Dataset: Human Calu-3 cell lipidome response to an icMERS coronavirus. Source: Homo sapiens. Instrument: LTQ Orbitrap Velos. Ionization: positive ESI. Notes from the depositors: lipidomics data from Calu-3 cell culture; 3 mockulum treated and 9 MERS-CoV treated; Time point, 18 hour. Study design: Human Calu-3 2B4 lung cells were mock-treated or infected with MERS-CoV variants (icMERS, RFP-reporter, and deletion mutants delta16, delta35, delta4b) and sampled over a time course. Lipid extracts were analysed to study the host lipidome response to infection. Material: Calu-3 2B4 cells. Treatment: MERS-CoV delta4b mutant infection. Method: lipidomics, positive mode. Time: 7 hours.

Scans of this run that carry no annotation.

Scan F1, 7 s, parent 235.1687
70.9787 15
97.0847 21
98.9936 15
135.0002 29
150.9851 24
157.2017 29
160.8925 16
177.1242 17
179.1762 90
193.0779 24
207.0687 35
217.1570 100
218.1179 15
231.1313 15

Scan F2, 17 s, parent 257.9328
66.0640 28
113.9662 32
131.1077 100
171.9820 59
199.1843 48
202.1057 31
213.9992 59
216.7877 77
218.0993 52
222.9203 44
224.7711 37
231.8618 81
240.2570 70
246.2370 34

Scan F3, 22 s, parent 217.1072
83.0770 10
111.0355 17
118.9978 17
122.9271 9
129.9599 6
147.0426 6
147.9648 8
154.9355 50
157.1133 9
160.8664 8
172.9905 100
188.9760 20
199.0696 89
200.0522 15

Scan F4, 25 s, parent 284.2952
84.9770 10
110.0729 19
134.9070 10
151.0346 13
156.0630 14
157.0152 11
172.1129 10
184.9733 29
187.1667 15
225.0938 11
239.1640 10
249.2820 72
267.2827 88
284.2967 100

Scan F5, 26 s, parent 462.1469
141.0474 6
196.0417 6
307.1791 3
333.0656 4
339.2591 4
342.7146 5
381.2841 8
402.8780 6
404.1856 6
404.9425 5
417.4393 8
427.2408 3
444.4533 26
445.1778 100

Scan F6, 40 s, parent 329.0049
98.8746 4
174.9870 11
176.9106 12
183.1535 6
186.9800 4
197.0246 4
209.1844 7
215.1932 4
251.0335 57
253.0628 100
269.2258 9
287.1192 5
302.8330 4
311.1304 11

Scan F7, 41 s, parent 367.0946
166.9137 5
191.0745 5
233.1592 6
267.1081 8
270.9778 5
292.1042 6
293.1289 12
307.1633 7
307.8459 5
309.0238 100
311.1129 10
340.1796 19
341.0509 7
349.2527 19

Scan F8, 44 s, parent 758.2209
281.0407 73
299.0003 41
340.9679 14
355.0879 25
359.0085 17
429.1041 100
503.2406 90
513.5268 11
611.4847 12
627.5241 20
670.1026 15
672.9429 10
732.8602 9
739.9604 10

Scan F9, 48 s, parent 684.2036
295.1265 4
340.9532 10
355.1322 15
359.1304 3
371.1869 4
429.0491 100
445.1580 8
596.3082 3
599.8732 6
602.0361 4
621.9564 3
641.5364 5
642.8618 6
657.7230 7

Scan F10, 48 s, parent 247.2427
81.0864 13
95.1117 24
111.0492 23
124.0812 100
149.1240 23
163.1790 49
164.9884 29
177.2221 61
191.2000 50
201.1248 17
202.9600 17
205.1120 30
229.0989 16
230.1365 59

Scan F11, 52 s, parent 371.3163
129.0167 32
147.0265 22
223.2302 12
239.8859 9
241.1571 47
259.1569 100
297.2997 8
299.0952 8
311.9885 13
327.2334 8
329.1739 14
353.2921 33
355.0272 91
356.1564 28

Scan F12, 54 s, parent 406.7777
206.2513 24
243.2781 34
260.1918 26
320.1723 28
322.2535 28
347.2859 22
349.0134 34
361.2988 36
362.2823 20
363.0364 58
365.9838 24
380.8750 41
388.0750 20
389.2682 100

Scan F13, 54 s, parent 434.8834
209.0739 17
282.2787 5
292.9614 7
320.9795 37
323.0334 100
325.1081 26
337.2873 5
353.0899 6
375.0066 14
390.9485 46
399.1770 9
416.3980 5
417.3553 37
418.4152 16

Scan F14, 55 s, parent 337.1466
82.9792 5
111.1266 15
133.0661 18
203.1287 5
266.1217 18
276.7127 12
279.1486 42
293.8115 8
296.0795 8
301.3492 7
319.2527 100
320.9875 11

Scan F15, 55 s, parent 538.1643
225.0160 4
281.1120 17
282.1417 6
283.1736 23
292.3247 6
299.0649 8
300.3547 8
301.1396 6
475.9424 5
503.1767 5
505.3018 48
506.1739 6
519.9666 5
521.1954 100

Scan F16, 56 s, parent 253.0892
128.8767 15
151.1613 9
155.1087 9
175.0160 9
176.9712 9
193.1601 18
195.0544 12
197.1916 16
207.2416 12
211.0529 7
217.1361 40
233.1771 8
235.1716 100
236.1005 19

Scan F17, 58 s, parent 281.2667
83.0509 5
111.1269 4
113.0857 4
123.0709 7
149.0592 6
153.0518 3
177.1285 5
184.1927 6
191.2153 4
246.2245 15
247.2014 68
263.1141 20
264.2169 23
265.1948 100

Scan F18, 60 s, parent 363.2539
99.1308 26
148.9638 11
177.0582 13
219.0327 10
247.0370 100
264.9029 9
278.8875 10
302.9966 31
305.3325 26
307.2383 11
338.0092 15
344.9975 48
345.9162 22
355.6535 14

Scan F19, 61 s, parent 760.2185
281.0661 29
283.0700 26
356.1425 30
429.1767 51
431.1562 15
503.2253 25
504.2798 84
505.1859 100
591.7252 17
606.7903 40
675.5270 20
732.7810 18
742.3592 91
743.4230 20

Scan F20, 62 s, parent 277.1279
107.9566 9
155.1752 8
157.0199 14
175.0959 4
189.0986 7
203.1140 32
217.0992 24
218.1322 4
219.0074 9
231.1992 14
236.9053 8
259.0600 100
261.0940 4

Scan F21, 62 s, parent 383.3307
97.0793 9
109.0968 9
177.1291 20
265.2450 14
267.2062 9
269.2582 27
297.9490 18
309.2486 21
338.9482 19
339.9297 27
342.9940 10
344.8165 9
365.1856 100
366.0024 14

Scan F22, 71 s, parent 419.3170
127.0379 84
143.0565 34
211.2278 25
264.9936 44
268.1884 25
275.1069 69
286.8467 39
293.2420 100
305.8750 39
321.9035 31
346.8753 55
358.9161 64
387.8559 27
401.8522 89

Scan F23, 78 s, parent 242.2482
170.9445 10
184.0607 15
185.1703 33
187.0719 11
196.1119 19
198.1024 36
199.0815 55
199.9478 27
202.0211 10
214.2690 30
216.1577 10
222.8696 7
224.2548 38
225.2521 100

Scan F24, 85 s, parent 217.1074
149.0978 3
155.0490 100
157.0016 6
158.0184 5
161.0607 8
173.0629 86
187.9019 9
189.1873 4
199.1238 35
200.1370 3

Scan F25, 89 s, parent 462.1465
107.0993 3
122.9469 5
228.1879 4
267.2988 3
360.1410 2
364.6920 4
367.4239 2
402.2337 4
418.2416 11
425.9837 2
437.1276 2
444.3740 13
445.2099 100
445.9671 3

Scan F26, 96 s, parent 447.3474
85.1123 31
99.1098 24
141.0562 100
149.0244 11
289.1478 100
307.2302 36
328.9080 11
349.1780 9
403.2000 9
408.0837 8
420.9525 8
428.9095 25
430.0644 12
431.1510 51

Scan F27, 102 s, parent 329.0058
175.0358 22
176.9720 6
209.2477 3
213.1660 3
244.9818 3
251.0205 58
252.9976 100
254.0253 6
269.2097 3
284.2929 3
292.7051 3
302.9095 5
311.0616 9
312.3201 3

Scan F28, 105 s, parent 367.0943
147.0295 12
197.1228 6
207.0998 9
250.0615 5
279.0978 5
285.1205 11
295.3451 5
307.1405 10
309.0515 100
321.1749 5
326.2770 6
340.1517 30
349.1865 57
350.1649 13

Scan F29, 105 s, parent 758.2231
263.1754 4
280.9926 69
299.0798 33
341.1649 16
355.1155 21
359.2169 4
369.2009 7
429.2361 59
480.9555 10
503.1319 100
681.5789 5
702.9407 4
714.5380 8
741.1860 9

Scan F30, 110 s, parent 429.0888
208.9700 12
289.2846 7
299.3501 6
318.9683 100
331.1895 11
340.0282 9
341.0500 100
343.9620 7
359.1582 11
369.4107 18
371.1632 10
385.2149 8
411.0196 7
412.8834 14

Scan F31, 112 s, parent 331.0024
99.1022 8
175.0356 13
177.0032 18
187.1258 7
207.0500 12
246.9782 17
253.0422 100
255.0547 90
256.2209 12
271.1588 14
285.1691 13
287.0434 8
305.9402 6
313.2776 20

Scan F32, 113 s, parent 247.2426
107.0433 19
124.0903 100
128.9275 10
135.1235 35
136.9064 7
149.1672 28
163.0813 15
163.9227 13
166.9536 7
177.1897 40
191.0641 33
207.0828 14
219.2430 9
230.1239 16

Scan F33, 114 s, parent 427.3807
111.0134 7
128.9865 16
185.0962 18
203.0465 9
255.2002 4
269.1184 100
287.2643 24
315.3298 43
328.8924 11
346.9327 5
382.9249 11
408.9014 13
410.3371 10
411.1481 4

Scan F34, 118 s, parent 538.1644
281.0840 7
281.9858 6
283.0886 14
298.9893 14
301.1462 6
441.0282 5
453.1460 9
467.7868 9
503.5677 5
505.2293 48
519.5201 15
521.1790 100
521.9239 6
528.9957 6

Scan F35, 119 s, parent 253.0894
121.0995 5
123.0348 20
125.0311 10
137.1442 10
154.0267 5
175.1138 14
177.1545 17
193.2245 9
197.1555 14
212.0431 8
217.1940 11
233.2687 6
235.2300 100
236.2813 9

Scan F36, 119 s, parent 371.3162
129.0037 21
146.9838 23
241.2064 18
259.2464 62
268.3216 3
271.1444 3
286.8711 6
308.2715 5
311.2495 5
312.3507 3
335.0883 4
353.3333 15
355.0598 100
356.0941 12

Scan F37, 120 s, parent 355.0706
102.9336 34
175.1401 24
225.2398 44
242.2475 23
267.1605 64
271.2407 52
283.2652 35
285.0542 92
299.1698 40
319.1791 38
327.0838 24
336.8370 100
338.2703 85
339.3507 46

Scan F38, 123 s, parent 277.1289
131.0406 5
171.0953 17
179.1609 16
189.1273 4
193.0174 8
196.8300 16
203.0413 100
205.0206 13
215.1949 4
219.1769 28
224.1131 22
231.2794 6
259.1292 82
260.2749 20

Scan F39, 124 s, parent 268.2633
69.0125 5
161.9985 8
165.0526 6
187.0610 10
190.1379 6
191.1358 7
198.1545 7
209.0454 14
211.0706 6
212.2297 14
227.1684 9
232.1647 10
250.2625 31
251.2413 100

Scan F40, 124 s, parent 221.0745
107.8857 3
119.9695 3
124.9375 7
128.9535 7
164.8301 3
172.9644 3
215.7934 3
221.0743 100

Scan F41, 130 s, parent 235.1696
57.0448 5
95.1108 5
113.0615 16
123.0177 7
128.9670 11
151.1061 17
175.1802 10
178.1228 15
179.0806 100
180.1151 5
189.2430 20
217.2059 87
218.2188 12
220.2406 19

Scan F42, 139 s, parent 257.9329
138.9571 9
215.8485 13
216.8215 10
222.0624 12
239.1684 13
240.2338 100
241.0873 47
241.9380 18

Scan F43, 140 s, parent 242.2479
123.1453 16
125.0675 9
126.0110 22
128.0903 11
145.0208 9
162.9281 14
197.8691 15
200.1388 13
200.9619 18
202.0232 19
212.0909 13
214.2524 11
216.0061 11
225.2563 100

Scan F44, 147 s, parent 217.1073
111.0629 11
124.8359 4
129.0551 18
129.9565 3
133.1435 4
146.1619 3
154.9734 100
157.0942 5
157.9465 3
173.0462 64
199.1357 65
200.0125 5

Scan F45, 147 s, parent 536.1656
147.0652 8
149.0448 45
221.0837 12
223.0650 11
239.0905 7
281.0515 100
299.0616 64
326.9670 9
341.0197 15
344.9765 16
359.0278 12
412.8406 7
415.0374 50
531.7069 6

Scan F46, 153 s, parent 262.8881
142.9387 47
164.9207 100
262.8886 14

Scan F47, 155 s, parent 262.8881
130.0705 7
142.9751 6
149.0946 4
164.9165 100
175.2087 6
189.1094 4
201.2334 5
205.1772 7
206.2105 5
221.1863 4
221.9823 7
244.2289 6
245.1429 95
246.0364 9

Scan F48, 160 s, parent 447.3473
141.0971 67
289.1223 72
307.2427 28
327.1130 7
349.1624 6
391.2894 11
402.2241 11
403.3563 8
404.2936 7
411.4938 13
429.3161 37
430.3640 100
431.1477 92
438.4262 24

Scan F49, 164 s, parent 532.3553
319.1097 15
375.1726 100
431.2352 27
487.2982 4

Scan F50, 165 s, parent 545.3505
249.2884 10
425.3701 12
453.2977 10
464.3007 10
482.2905 19
488.5451 10
489.3081 10
500.4370 22
501.5039 13
509.4999 15
510.3904 13
527.3819 100
528.3641 16
536.8660 34

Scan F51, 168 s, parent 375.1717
263.0471 46
319.1097 100
375.1726 57

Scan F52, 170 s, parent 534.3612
173.0893 3
321.1162 3
337.1355 2
375.1731 16
376.1755 76
377.1785 90
394.6931 2
431.2327 4
432.2375 41
433.2411 100
488.3018 7
489.3045 45
534.3633 8

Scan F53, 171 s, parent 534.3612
431.3255 2
432.3294 16
433.2986 19
487.4772 6
488.4202 49
489.3683 100

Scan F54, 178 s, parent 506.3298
113.0602 4
133.0864 5
268.1061 3
320.1110 6
321.1145 5
375.1717 11
376.1755 67
377.1785 100
387.1701 4
394.8688 3
431.2326 3
432.2373 26
433.2410 82
489.3049 28

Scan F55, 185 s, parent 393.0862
141.0702 3
151.0157 5
163.0157 11
175.0157 6
227.0474 3
239.0470 6
337.0240 100
393.0868 44

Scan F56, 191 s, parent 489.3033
133.0863 3
319.1096 4
320.1130 14
321.1155 13
375.1718 11
376.1754 60
377.1784 100
432.2372 2
433.2409 19

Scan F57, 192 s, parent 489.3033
376.1803 6
377.2070 11
431.3579 3
432.3099 32
433.2772 100
471.3129 2
480.9216 3

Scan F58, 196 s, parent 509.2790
344.9852 56
427.0147 23
449.3637 7
453.2718 100
454.3794 23
492.4354 4

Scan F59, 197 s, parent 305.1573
178.9510 3
208.8727 2
223.0734 14
241.2068 2
247.2213 6
259.0954 4
261.0313 6
263.2454 4
273.0550 2
277.1617 3
287.2951 14
288.1153 6
290.8671 4
305.1599 100

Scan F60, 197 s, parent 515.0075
104.9922 25
186.9957 100
268.9988 90

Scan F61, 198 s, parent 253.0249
97.8798 4
103.0753 15
104.9922 100
117.8874 4
133.0855 5
138.9156 3
158.0312 4
171.0217 18
179.0681 18
184.7758 4
193.0860 4
195.0630 8
195.0993 41
221.0801 4

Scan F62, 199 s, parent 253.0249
88.9479 19
103.0601 42
133.0287 38
147.0535 83
171.0582 72
175.1159 18
177.1411 49
179.1016 29
191.1342 15
193.0320 16
195.0968 63
217.1531 15
235.1639 100
236.1235 16

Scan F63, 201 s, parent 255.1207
109.1010 4
123.0417 19
128.9536 8
137.0965 3
138.0652 4
139.0757 3
149.1322 4
151.1482 6
181.0838 73
191.1430 4
193.1588 5
195.1381 100
223.0943 4
255.1204 72

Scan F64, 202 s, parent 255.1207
122.9660 11
137.0328 6
181.0524 18
195.0743 100
195.9482 2
219.1119 2
237.1767 11
238.2651 3

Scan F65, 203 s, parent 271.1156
123.0415 13
128.9537 100
129.9926 3
136.0627 5
137.0578 7
139.0715 3
183.0650 4
197.0788 40
210.1708 3
215.1342 3
271.1150 45

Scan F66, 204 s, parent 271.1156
113.0686 10
123.0263 9
125.0511 11
128.8991 16
136.0228 12
137.0600 69
140.1116 10
171.1129 19
183.1855 17
197.0565 100
210.2512 7
239.1102 16
253.2437 18
254.2515 18

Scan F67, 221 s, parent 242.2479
173.8822 1
210.1047 1
242.2482 100

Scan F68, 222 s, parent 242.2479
134.0527 17
134.9962 11
140.1250 23
171.1668 12
179.1093 14
187.0826 11
196.2165 45
197.0107 32
198.0233 10
210.1268 30
211.0119 12
224.1293 100
225.1401 72
226.2084 21

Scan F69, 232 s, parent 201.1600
58.0702 6
74.0868 100
102.0525 13
123.1264 15
138.0291 79
145.0453 6
153.0566 6
155.1407 6
156.0503 62
168.1403 25
170.9971 52
173.1944 13
183.0390 41
184.1018 19

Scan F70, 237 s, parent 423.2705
291.0212 21
301.2946 12
302.3607 12
333.3904 12
335.1584 12
338.1404 10
339.2463 12
347.3963 33
363.2780 17
365.3699 19
379.2579 17
387.4469 10
405.3181 100
414.3943 11

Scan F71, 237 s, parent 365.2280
95.9786 29
101.9990 32
161.9702 34
174.1496 100
189.1298 36
220.0879 39
281.0656 35
296.6781 33
304.9579 36
334.2379 39
338.7329 38
339.9874 33

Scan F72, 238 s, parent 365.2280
127.0703 15
165.0604 15
169.0891 14
174.1219 32
216.8914 20
218.2378 28
226.1745 14
245.2469 20
267.2521 19
292.1756 14
302.0583 25
319.1376 22
321.1410 28
347.2617 100

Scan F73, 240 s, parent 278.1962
123.0863 6
125.0767 5
129.0732 11
163.1798 4
167.1683 4
204.1428 4
215.0997 100
221.2016 8
232.2408 8
233.2499 5
243.1760 10
251.1550 5
260.2516 11
261.2623 22

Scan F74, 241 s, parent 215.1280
74.0855 28
95.1128 11
97.0601 100
113.0505 8
121.0586 21
123.0468 57
138.1370 10
139.0354 8
155.1604 30
156.1162 32
157.1510 15
181.1928 31
197.1691 25
198.1934 17

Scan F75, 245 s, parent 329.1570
122.9930 12
136.9375 18
137.9136 5
181.0493 21
183.0744 26
195.0828 13
197.0582 51
239.0790 8
250.9511 11
252.9866 13
255.0863 100
269.1647 16
311.1726 11
312.2283 9

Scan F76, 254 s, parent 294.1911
99.0583 7
101.0355 4
123.0482 8
170.0670 9
184.1811 8
220.2405 6
231.0822 19
236.1764 8
241.2463 7
249.2812 6
258.2581 5
259.1964 14
276.2138 68
277.2284 100

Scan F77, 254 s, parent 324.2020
98.9527 41
171.0869 43
181.0820 42
267.1179 78
273.9877 37
289.1801 100
296.8964 43
306.2260 45

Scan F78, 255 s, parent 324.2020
163.1379 11
193.0789 28
210.1866 10
265.1093 21
266.2045 11
267.1984 9
268.2210 9
288.2277 15
289.2484 36
290.1805 10
293.1222 24
306.2534 100
307.2672 42
308.2204 9

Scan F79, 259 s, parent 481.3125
157.0872 38
205.1665 13
365.1855 25
369.3304 57
387.3137 37
396.2590 12
405.3286 61
421.3430 26
422.3686 21
423.4727 100
441.2768 12
463.4075 33
472.5370 19
473.5667 13

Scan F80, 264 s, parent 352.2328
97.0586 44
99.0616 30
100.9995 46
111.1245 18
112.9628 99
123.1058 18
125.1024 11
130.9801 14
171.0748 10
255.2383 16
278.2940 12
289.0828 100
334.2127 87
335.1864 10

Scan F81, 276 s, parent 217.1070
87.0587 7
110.9083 12
128.9841 13
142.1713 5
154.9837 63
161.0897 9
170.1044 5
171.1035 4
173.0927 98
175.1462 14
185.1537 3
189.1396 13
199.0207 100
200.0869 46

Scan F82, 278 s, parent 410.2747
99.0116 17
123.0322 21
140.9692 36
165.1379 21
171.1192 15
181.1573 15
221.0247 18
263.2109 23
293.2601 17
329.2258 35
337.2927 21
365.3535 17
392.2964 100
393.2029 35

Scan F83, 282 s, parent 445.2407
137.0796 19
181.0098 28
195.0424 80
197.1528 8
239.2048 21
253.1399 52
255.1604 19
297.1529 8
311.2072 39
313.1999 46
367.2894 9
371.2624 100
385.3831 34
429.1191 75

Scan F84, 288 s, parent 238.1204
156.1170 100
156.9384 2
161.0726 4
174.1442 2
180.0352 43
180.9583 2
203.2256 5
220.1596 11
221.1433 27

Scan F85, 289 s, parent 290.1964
128.9540 4
131.0853 5
145.1020 4
149.0949 5
161.0956 10
163.1119 4
170.1175 5
175.1120 10
227.1810 4
237.1628 6
245.1898 10
255.1745 24
272.2018 5
273.1850 100

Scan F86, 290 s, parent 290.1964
127.1432 6
169.1959 6
170.1476 7
171.1616 8
184.2181 3
185.0808 8
216.2426 5
227.1720 7
237.1360 8
245.0747 12
255.2332 20
272.2179 22
273.1747 100
274.1229 4

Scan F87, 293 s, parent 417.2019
195.1297 26
269.2301 35
271.2165 26
329.2719 100
332.3948 40
335.2876 19
341.3254 21
343.2314 18
354.3748 23
359.0951 24
371.3447 19
382.3829 19
399.3465 55
408.4289 54

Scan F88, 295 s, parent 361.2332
91.0362 17
123.1365 20
197.1972 16
249.1193 17
253.0895 63
259.0725 18
268.3162 15
269.1024 20
279.1389 35
289.1846 19
297.3038 16
315.0262 26
343.2359 100
344.1552 18

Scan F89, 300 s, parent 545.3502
237.1560 20
275.2639 25
353.3444 35
369.3501 21
407.4479 20
458.2907 28
483.2675 25
485.4473 34
498.4578 21
499.0896 24
509.6190 24
527.3443 29
528.1239 40
537.0208 100

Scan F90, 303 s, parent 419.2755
127.1420 24
155.0560 25
253.1209 29
271.1652 32
275.1743 100
293.2533 34
320.2116 42
361.2676 34
374.0854 29
375.2650 27
383.2561 35
384.3299 31
401.2266 99
402.2234 36

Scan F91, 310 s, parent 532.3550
302.1967 2
319.1070 5
375.1721 100
431.2342 79
487.2972 29
511.1293 2
517.0273 2
532.3563 3
